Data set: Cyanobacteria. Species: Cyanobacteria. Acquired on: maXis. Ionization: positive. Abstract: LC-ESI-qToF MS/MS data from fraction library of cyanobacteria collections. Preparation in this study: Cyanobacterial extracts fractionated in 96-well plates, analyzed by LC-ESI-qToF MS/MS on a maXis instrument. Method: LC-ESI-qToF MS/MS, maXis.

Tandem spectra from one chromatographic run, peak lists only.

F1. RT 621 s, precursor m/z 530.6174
528.5825, 26; 471.3377, 38; 451.1049, 44; 445.8744, 42; 419.2944, 45
403.2356, 38; 393.7998, 41; 378.1179, 44; 297.1832, 42; 293.1304, 57
249.0643, 40; 235.1276, 77; 226.9488, 100; 109.0982, 40

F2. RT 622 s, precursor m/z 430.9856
429.3599, 7; 429.3210, 7; 412.3700, 6; 372.1731, 6; 363.9209, 7
320.8565, 11; 294.9362, 9; 252.8687, 9; 237.0231, 6; 228.9548, 6
227.9521, 8; 226.9488, 100; 203.8542, 9; 201.1664, 8; 175.1963, 6
168.9802, 5; 158.9620, 16; 126.0436, 5

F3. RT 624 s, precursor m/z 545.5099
543.3925, 100; 524.8149, 41; 510.3399, 34; 451.1437, 42; 347.1772, 62
319.0565, 34; 316.3428, 32; 293.1320, 54; 284.9006, 33; 281.1536, 32
255.0586, 32; 242.9217, 32; 220.1729, 40; 211.9528, 35; 200.0960, 32
199.0950, 44; 155.0647, 38; 127.0323, 42

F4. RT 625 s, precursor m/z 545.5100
543.3875, 78; 542.2976, 58; 515.8310, 65; 511.8249, 63; 502.4980, 54
466.5463, 67; 457.3369, 55; 419.2762, 100; 418.2650, 53; 333.1697, 73
293.1320, 93; 236.9751, 64; 210.1083, 67; 199.0951, 88; 190.9080, 71
171.0611, 55; 156.0715, 66; 139.0560, 72

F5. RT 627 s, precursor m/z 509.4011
507.5711, 57; 506.5531, 50; 485.3425, 54; 374.8778, 36; 332.1396, 45
306.8907, 89; 305.2255, 33; 298.9404, 35; 298.6755, 48; 256.2702, 66
240.1788, 37; 238.2549, 36; 234.0333, 35; 226.9547, 100; 195.1473, 45
185.8415, 37; 184.8850, 40; 162.9359, 33

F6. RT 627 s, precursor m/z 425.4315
408.4095, 72; 385.1920, 70; 382.8558, 87; 382.3575, 81; 367.3383, 83
360.3287, 64; 358.2406, 68; 330.8822, 91; 328.0645, 91; 327.1567, 70
325.0291, 66; 226.9461, 72; 203.1344, 89; 146.1116, 100

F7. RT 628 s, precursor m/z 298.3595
282.2836, 44; 280.3075, 62; 278.1724, 45; 252.8900, 38; 219.0938, 52
211.0041, 40; 185.9040, 62; 184.8848, 100; 175.1106, 50; 157.1304, 36

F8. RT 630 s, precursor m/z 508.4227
506.4850, 27; 506.3833, 27; 498.3571, 26; 489.4272, 30; 489.0398, 31
470.3711, 26; 373.1580, 29; 352.3536, 27; 300.9697, 25; 285.2934, 25
256.2611, 53; 255.0554, 25; 230.0394, 100; 226.9477, 35; 216.8983, 28
212.0426, 28; 171.1402, 29; 163.0040, 29

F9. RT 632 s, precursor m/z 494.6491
492.5483, 4; 492.4010, 100; 491.2907, 2; 454.7857, 2; 430.8967, 2
362.9297, 4; 298.2698, 5; 294.9357, 4; 271.2451, 16; 270.3159, 3
270.2404, 58; 270.0915, 2; 242.2847, 2; 226.9482, 10; 226.2124, 3
157.8739, 2

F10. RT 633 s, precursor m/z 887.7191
870.5708, 15; 869.5751, 14; 708.7763, 14; 611.2756, 14; 610.2708, 25
609.2670, 24; 608.2620, 34; 592.2548, 61; 591.2571, 100; 560.2387, 21
559.2292, 28; 549.2476, 43; 536.2285, 14; 531.2398, 34; 502.2426, 15
393.0853, 14; 226.9478, 19; 135.8683, 14

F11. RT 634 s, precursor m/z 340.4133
338.3411, 100; 322.3145, 14; 321.3161, 17; 303.3025, 10; 298.1763, 9
282.2728, 9; 268.2635, 11; 254.2457, 9; 247.2308, 9; 240.8974, 9
198.1835, 10; 139.1428, 17; 135.0509, 9; 129.8404, 9; 121.0990, 9
114.0893, 10; 111.0801, 12; 95.0865, 10

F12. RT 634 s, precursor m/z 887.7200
869.5746, 16; 610.2675, 20; 609.2678, 58; 608.2560, 27; 592.2628, 64
591.2595, 100; 549.2465, 32; 548.2333, 26; 531.2356, 38; 522.6016, 18
515.2463, 27; 503.2423, 16; 494.5634, 25; 466.5339, 19; 441.3106, 15
362.9247, 18; 226.9493, 22; 158.9657, 19

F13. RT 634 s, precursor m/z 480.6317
478.5438, 51; 478.3269, 60; 470.0045, 73; 442.2997, 65; 441.3440, 100
437.2852, 57; 434.9203, 68; 368.7998, 59; 336.7064, 60; 307.2343, 62
282.8281, 59; 276.9349, 71; 247.1244, 68; 242.2890, 51; 228.2306, 68
226.9514, 81; 214.1053, 59; 174.1344, 60

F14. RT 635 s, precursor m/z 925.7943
923.0158, 75; 921.9969, 44; 921.5516, 55; 866.5850, 51; 865.5916, 46
847.5515, 76; 763.4658, 48; 724.4337, 44; 723.4406, 73; 695.4415, 41
694.4310, 58; 693.4228, 100; 612.3824, 42; 551.3254, 48; 407.0989, 42
362.9248, 45; 226.9529, 54; 113.9917, 41

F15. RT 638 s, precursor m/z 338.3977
336.2575, 48; 321.3159, 100; 317.0018, 41; 304.3031, 82; 303.3027, 57
299.8558, 43; 251.2304, 36; 240.2298, 79; 221.1960, 38; 204.9591, 41
203.1028, 44; 198.1857, 41; 167.1645, 36; 163.1516, 52; 146.9738, 37
136.1216, 45; 135.1163, 50; 114.0872, 43

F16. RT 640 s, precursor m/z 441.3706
439.5037, 67; 439.2977, 13; 438.7722, 13; 438.5004, 100; 427.0906, 14
401.7113, 11; 393.3229, 12; 362.3309, 10; 351.4279, 12; 308.8796, 10
304.8250, 10; 240.9005, 10; 238.9460, 10; 214.2568, 10; 205.0816, 11
158.9596, 11; 138.8964, 14; 129.0614, 10

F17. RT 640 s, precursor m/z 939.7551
937.5920, 54; 936.5563, 46; 905.4879, 39; 831.5836, 46; 770.8483, 65
711.4826, 38; 634.8981, 37; 533.4584, 37; 523.5933, 59; 522.5973, 100
470.7729, 39; 466.5290, 74; 456.8390, 44; 391.9387, 37; 390.0655, 39
263.0927, 41; 229.0732, 39; 226.9516, 36

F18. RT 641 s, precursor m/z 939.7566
936.5515, 20; 876.7410, 22; 770.8434, 26; 661.4079, 21; 550.8409, 20
523.5956, 26; 522.5926, 53; 500.9027, 20; 477.2862, 22; 466.5196, 21
430.9158, 18; 325.0825, 19; 291.1867, 20; 226.9496, 100; 221.8242, 20
219.1762, 21; 176.1495, 18; 158.9625, 23

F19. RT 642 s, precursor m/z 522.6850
520.5828, 100; 520.3889, 25; 519.4135, 40; 518.9785, 22; 444.9565, 22
402.8579, 24; 388.8514, 29; 372.9669, 22; 321.8676, 23; 320.8649, 58
282.1598, 23; 271.3154, 37; 271.1542, 36; 270.3118, 75; 156.1265, 22
97.1001, 23

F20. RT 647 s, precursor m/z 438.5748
436.3473, 82; 416.9538, 73; 386.9688, 74; 369.0237, 92; 366.8705, 82
364.1538, 82; 335.1873, 84; 322.8702, 76; 292.2962, 78; 290.6924, 69
242.2873, 84; 218.9180, 78; 214.2494, 88; 197.1158, 100; 184.8830, 78
179.1026, 82; 136.1177, 80; 121.1057, 96

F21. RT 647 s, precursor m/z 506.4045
504.5035, 30; 504.3586, 45; 504.3102, 34; 503.8581, 39; 503.3407, 27
446.3741, 38; 441.2822, 29; 389.8556, 31; 331.0355, 35; 298.3087, 32
284.3414, 35; 271.3151, 34; 270.3164, 33; 263.1233, 29; 252.8687, 27
236.7345, 33; 228.0198, 100; 185.8775, 29

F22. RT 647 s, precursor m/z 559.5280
557.5336, 66; 557.3224, 59; 516.5349, 59; 502.5054, 66; 484.3524, 100
466.8758, 60; 448.7993, 63; 440.9621, 62; 422.8714, 59; 420.8823, 100
419.2816, 68; 320.1581, 57; 300.0677, 56; 298.2708, 71; 229.1680, 54
226.9499, 78; 218.9799, 65; 142.0557, 71

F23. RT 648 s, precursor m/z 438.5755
435.6899, 61; 423.4188, 61; 399.0126, 58; 391.7390, 59; 388.7707, 62
372.2027, 56; 371.1568, 76; 356.7695, 59; 343.2467, 54; 321.8666, 68
286.3072, 56; 242.2817, 100; 209.7629, 59; 186.2152, 59; 161.0944, 63
158.9694, 57; 142.9510, 57; 129.0686, 56

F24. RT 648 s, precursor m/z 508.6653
505.6720, 66; 505.4080, 74; 474.1746, 73; 441.3028, 76; 440.1560, 66
439.1614, 74; 422.7556, 89; 379.8246, 82; 346.7808, 69; 298.9062, 71
284.3238, 73; 283.1672, 73; 257.2670, 76; 256.2590, 71; 228.0179, 68
226.9763, 68; 226.9489, 100; 133.0996, 97

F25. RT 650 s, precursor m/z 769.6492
767.9078, 10; 767.4984, 13; 767.4337, 15; 766.5076, 10; 765.5038, 10
657.3041, 10; 634.8799, 16; 566.8819, 43; 499.9062, 10; 498.8953, 46
430.9684, 16; 430.9143, 50; 373.1405, 12; 362.9232, 13; 342.8959, 9
266.1850, 9; 226.9502, 100; 158.9667, 23

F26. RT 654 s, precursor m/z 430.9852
429.4312, 7; 429.2771, 4; 419.1711, 5; 401.1489, 4; 389.3528, 5
320.9373, 10; 295.0038, 4; 253.2472, 4; 252.9319, 8; 228.0087, 8
227.0032, 100; 184.9286, 5; 182.9382, 8; 177.1714, 4; 163.1853, 4
158.9988, 22; 149.0600, 7; 90.9947, 4

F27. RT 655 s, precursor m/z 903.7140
848.7782, 47; 847.7676, 29; 703.0206, 31; 695.6147, 18; 662.4611, 63
661.4561, 100; 635.0227, 27; 593.4123, 19; 576.4070, 23; 575.3978, 55
547.3966, 22; 537.3547, 18; 520.3715, 31; 515.3638, 23; 460.3347, 25
363.0112, 20; 227.0042, 49; 159.0001, 32

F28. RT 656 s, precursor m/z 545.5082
543.5018, 100; 543.0668, 42; 508.6586, 39; 479.0491, 38; 456.9531, 39
431.0188, 39; 420.3987, 44; 419.3859, 85; 386.9373, 37; 363.8093, 42
320.9488, 45; 306.9692, 40; 243.0186, 52; 242.9767, 39; 199.1594, 37
171.1004, 46; 158.9968, 47; 142.0888, 45

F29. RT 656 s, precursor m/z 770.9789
764.6349, 10; 753.9234, 11; 684.6472, 10; 670.1265, 12; 640.1614, 11
635.0222, 14; 567.0226, 19; 499.8949, 12; 499.0177, 45; 445.4270, 10
431.0130, 44; 378.9873, 10; 378.1624, 10; 363.0098, 11; 232.9703, 12
228.0044, 18; 227.0033, 100; 158.9998, 39

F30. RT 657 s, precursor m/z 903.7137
886.5603, 12; 885.5408, 11; 847.5693, 12; 663.3098, 18; 662.3036, 46
661.2996, 100; 631.2524, 14; 577.2776, 14; 576.2642, 32; 575.2639, 60
537.2299, 16; 520.2465, 14; 516.2397, 13; 515.2410, 25; 473.2322, 17
459.2152, 10; 362.9242, 15; 226.9493, 28

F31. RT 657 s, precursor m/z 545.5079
543.3796, 71; 511.8201, 80; 505.3540, 51; 503.6776, 57; 498.8208, 57
419.2758, 61; 327.8770, 53; 319.1499, 58; 310.8387, 51; 294.8972, 57
293.1431, 70; 271.1601, 55; 268.9426, 58; 266.0943, 53; 226.9504, 100
210.1175, 68; 142.0552, 58; 139.1455, 55

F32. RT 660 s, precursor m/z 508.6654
506.3492, 52; 505.4584, 42; 500.8647, 48; 491.3473, 40; 440.8699, 44
417.9579, 38; 403.2947, 37; 380.2407, 36; 318.7990, 39; 306.8838, 45
277.7949, 45; 270.3225, 48; 266.7513, 41; 257.3123, 38; 256.2926, 75
256.2607, 100; 184.9803, 40; 158.9625, 45

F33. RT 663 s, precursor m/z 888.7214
870.5565, 19; 869.5576, 25; 610.2734, 42; 609.2651, 62; 593.2647, 14
592.2628, 41; 591.2601, 100; 575.2593, 15; 560.2372, 23; 559.2328, 31
551.2507, 15; 549.2486, 52; 548.2479, 22; 533.2505, 16; 532.2393, 16
531.2341, 51; 430.9158, 21; 226.9518, 17

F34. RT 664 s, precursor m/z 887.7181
828.5879, 12; 775.5312, 14; 610.2744, 14; 609.2667, 55; 608.2648, 16
592.2644, 43; 591.2588, 100; 590.2516, 12; 575.2639, 15; 560.2421, 15
559.2359, 39; 549.2532, 14; 548.2380, 11; 532.2403, 11; 531.2414, 13
515.2416, 12; 430.9183, 17; 226.9490, 25

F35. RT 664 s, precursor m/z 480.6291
478.5820, 59; 478.5235, 100; 478.2397, 63; 452.4568, 48; 442.2950, 51
441.2953, 55; 436.5004, 53; 435.3535, 67; 405.2225, 62; 367.8269, 70
327.3405, 55; 286.3106, 52; 283.1906, 48; 274.8795, 60; 246.1406, 71
242.2838, 52; 228.2704, 58; 166.9952, 55

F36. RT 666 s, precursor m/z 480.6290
478.5049, 93; 447.7592, 47; 443.9728, 44; 442.3598, 46; 442.3012, 53
438.4296, 53; 379.9701, 58; 364.0332, 51; 352.7978, 48; 323.8124, 49
320.8646, 48; 284.2921, 63; 282.3090, 59; 257.2306, 44; 226.9421, 100
208.7686, 49; 187.1861, 53; 184.8898, 60

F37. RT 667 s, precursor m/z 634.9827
633.4127, 19; 632.4252, 13; 570.9352, 10; 500.7174, 9; 498.9233, 12
498.8954, 22; 473.8463, 10; 430.9084, 67; 363.9272, 17; 362.9207, 70
355.1049, 9; 350.8448, 10; 330.2360, 10; 320.8782, 12; 294.9367, 10
272.1818, 9; 226.9475, 100; 158.9570, 28

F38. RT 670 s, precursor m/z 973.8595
971.7358, 12; 970.7297, 12; 917.6102, 12; 838.8352, 24; 702.8688, 21
634.8902, 14; 593.2274, 15; 407.1680, 14; 362.9326, 22; 351.1064, 26
333.0956, 30; 307.1166, 12; 305.0982, 12; 261.1136, 12; 259.0961, 12
226.9494, 100; 165.1690, 15; 150.8942, 13

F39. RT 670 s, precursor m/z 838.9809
771.8461, 8; 770.8415, 15; 767.7379, 8; 738.6166, 8; 702.8602, 10
692.6956, 8; 634.8666, 10; 583.8799, 8; 580.3218, 7; 566.8912, 24
558.3360, 8; 498.9006, 9; 437.0784, 10; 430.9083, 13; 362.9265, 21
227.9538, 11; 226.9483, 100; 158.9613, 10

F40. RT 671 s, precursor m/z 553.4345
551.6315, 7; 551.5818, 5; 551.4620, 6; 550.6325, 26; 550.5895, 8
550.5093, 7; 499.2903, 19; 498.2833, 27; 497.2791, 100; 496.5050, 6
487.3632, 6; 441.2151, 10; 329.3538, 6; 311.2997, 6; 298.9174, 6
267.9816, 8; 243.1715, 6; 158.9590, 7

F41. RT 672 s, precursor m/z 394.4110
392.3825, 40; 392.0042, 49; 352.8156, 46; 324.2598, 67; 323.2614, 30
322.2544, 100; 320.6889, 51; 281.2255, 46; 252.1634, 36; 251.1610, 35
250.1543, 48; 199.0879, 38; 158.9624, 53; 134.0955, 87; 99.0695, 59

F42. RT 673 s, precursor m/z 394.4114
362.1889, 17; 354.3310, 17; 349.1836, 13; 325.2633, 18; 323.2610, 74
322.2517, 100; 312.3221, 13; 298.1744, 14; 251.1621, 13; 232.9038, 15
227.0229, 16; 226.9511, 46; 221.2385, 14; 216.9201, 14; 158.9624, 15
144.9907, 16; 134.0964, 61; 107.0693, 18

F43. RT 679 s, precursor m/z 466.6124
464.4738, 54; 463.4921, 73; 452.2397, 77; 423.2915, 79; 408.9510, 85
375.8653, 75; 363.9522, 83; 240.2006, 79; 228.0015, 67; 185.9308, 77
184.9279, 77; 151.1885, 90; 131.8335, 100; 90.9925, 71

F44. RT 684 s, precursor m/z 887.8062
869.7621, 31; 828.7621, 25; 776.7318, 29; 775.7236, 82; 609.4158, 48
608.4091, 55; 593.4160, 26; 592.4109, 70; 591.4050, 100; 575.3928, 23
560.3600, 32; 559.3658, 35; 550.3904, 28; 549.4006, 45; 533.3817, 23
532.3807, 38; 531.3651, 35; 227.0081, 37

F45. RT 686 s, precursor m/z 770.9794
768.6638, 10; 767.7218, 9; 635.0482, 15; 567.0282, 18; 558.3278, 10
499.0214, 59; 435.0453, 10; 432.0248, 9; 431.0190, 27; 363.0122, 28
359.2565, 9; 298.9901, 12; 296.9355, 9; 287.2237, 10; 227.0050, 100
159.0033, 20; 133.0011, 9; 90.0658, 9

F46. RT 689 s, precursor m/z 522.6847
520.5831, 6; 520.5185, 3; 520.4329, 100; 456.8409, 4; 320.8643, 3
300.2748, 3; 299.2720, 8; 298.2734, 23; 272.2483, 2; 271.2426, 4
270.3120, 7; 270.2411, 38; 254.2842, 4; 242.2081, 8; 216.9179, 3

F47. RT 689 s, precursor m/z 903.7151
901.5446, 94; 886.5583, 26; 883.5436, 35; 823.5267, 27; 770.8389, 25
662.3025, 57; 661.2988, 100; 607.2854, 32; 606.2820, 40; 592.2612, 27
576.2719, 36; 575.2618, 63; 548.2769, 39; 520.2469, 51; 519.2428, 39
516.2549, 25; 515.2366, 30; 226.9504, 74

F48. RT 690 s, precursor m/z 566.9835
565.3607, 8; 564.6089, 12; 545.3533, 9; 502.8824, 7; 498.9062, 10
497.2721, 14; 430.9132, 42; 394.2208, 8; 362.9254, 77; 342.3367, 7
309.9063, 8; 294.9359, 27; 247.0126, 7; 233.9585, 7; 227.9540, 13
226.9509, 100; 163.1075, 7; 158.9655, 27

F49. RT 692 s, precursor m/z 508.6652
505.4248, 88; 491.3715, 95; 479.4014, 71; 468.3366, 77; 442.3192, 71
438.5100, 86; 396.2099, 100; 391.2932, 88; 352.7951, 70; 296.3202, 71
271.3251, 73; 257.2664, 79; 256.2652, 88; 256.1249, 68; 255.1289, 70
228.1015, 73; 202.1397, 80; 158.9580, 79

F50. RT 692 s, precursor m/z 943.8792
941.7052, 53; 918.8146, 36; 887.6884, 40; 832.6078, 48; 819.8264, 33
704.8788, 32; 703.7062, 32; 700.2841, 47; 676.7379, 34; 669.1884, 39
621.2527, 40; 560.2647, 36; 534.2472, 50; 483.3532, 33; 430.9064, 39
277.1538, 42; 265.9771, 35; 226.9526, 100

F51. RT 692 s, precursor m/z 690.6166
688.5165, 49; 687.9672, 53; 687.4429, 78; 577.4046, 50; 556.8546, 59
527.0429, 61; 454.9229, 50; 430.9111, 65; 415.1452, 54; 359.2465, 55
352.8909, 70; 296.1695, 57; 284.9141, 48; 227.2037, 48; 226.9463, 100
214.1550, 57; 209.1288, 52; 200.9530, 64

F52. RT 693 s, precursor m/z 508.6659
506.6566, 65; 506.3625, 41; 505.4223, 42; 470.4473, 47; 469.4403, 60
467.4774, 48; 441.4057, 49; 441.1088, 62; 439.2672, 100; 400.4539, 67
377.2941, 42; 310.8787, 43; 309.0179, 47; 303.9721, 53; 266.1294, 40
262.9728, 48; 256.3196, 68; 166.1311, 41

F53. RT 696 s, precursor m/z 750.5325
747.1742, 3; 714.7354, 3; 713.7316, 5; 712.7285, 26; 711.7251, 51
710.7267, 40; 709.7229, 100; 695.6848, 3; 694.6924, 4; 693.6786, 6
653.6423, 3; 583.7921, 2; 494.7974, 3; 363.0972, 3; 295.3341, 3
269.0794, 3; 227.0587, 11; 159.0455, 4

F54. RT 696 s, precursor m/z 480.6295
478.7170, 55; 478.5059, 92; 477.5529, 56; 465.5355, 60; 447.3052, 61
441.5158, 55; 439.5199, 56; 422.4362, 73; 413.4584, 60; 341.6553, 61
235.2436, 76; 227.0590, 100; 216.2188, 65; 199.1808, 58; 178.0978, 66
149.0873, 61

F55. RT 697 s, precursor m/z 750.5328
748.3912, 2; 714.7586, 2; 713.7252, 14; 712.7232, 15; 711.8092, 4
711.7243, 46; 710.7255, 43; 709.7224, 100; 693.6846, 5; 683.7745, 3
655.6318, 3; 562.8668, 2; 517.4705, 2; 489.0660, 2; 410.1694, 2
299.0744, 3; 227.0586, 4; 159.0379, 5

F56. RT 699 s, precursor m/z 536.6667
534.8544, 61; 534.5859, 65; 533.8130, 84; 496.5247, 65; 493.8087, 65
493.6013, 74; 490.0490, 65; 472.0077, 65; 454.0092, 100; 431.3311, 63
333.3235, 93; 318.9478, 77; 266.0859, 70; 227.0594, 100; 201.0443, 91
197.9850, 88; 133.1657, 67

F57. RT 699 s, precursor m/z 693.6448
692.1088, 57; 691.8572, 52; 691.7949, 100; 689.8391, 47; 630.5230, 32
627.7618, 32; 625.0364, 38; 437.7173, 41; 409.4589, 42; 389.1498, 41
353.0626, 35; 282.0447, 38; 252.9926, 36; 227.0594, 57; 219.0226, 35
217.0259, 72; 201.0443, 65; 159.0356, 43

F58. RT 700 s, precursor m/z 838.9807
768.9044, 10; 704.2034, 12; 703.2077, 25; 638.6959, 13; 637.6968, 10
635.1854, 33; 577.3392, 9; 567.1594, 29; 567.0727, 9; 499.1457, 39
497.1595, 11; 467.4691, 9; 431.1148, 27; 399.3199, 10; 331.3278, 9
295.0790, 14; 227.0598, 100; 159.0421, 20

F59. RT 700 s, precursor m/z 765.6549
763.8768, 33; 761.9242, 17; 747.0786, 18; 703.2120, 21; 687.2712, 17
522.8369, 53; 499.1407, 28; 490.4092, 21; 463.0807, 21; 431.1187, 54
363.1114, 28; 363.1040, 28; 325.0421, 17; 295.0768, 24; 227.0576, 100
217.0914, 19; 159.0392, 29; 137.0787, 18

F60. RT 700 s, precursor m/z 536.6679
534.5811, 67; 534.4344, 66; 520.8425, 69; 495.1243, 76; 491.0310, 72
453.9989, 100; 431.4348, 62; 401.3672, 67; 401.1001, 83; 360.1149, 88
355.4158, 79; 337.1874, 62; 321.0205, 91; 315.2649, 79; 285.9633, 74
283.3402, 72; 259.2304, 69; 221.8868, 67
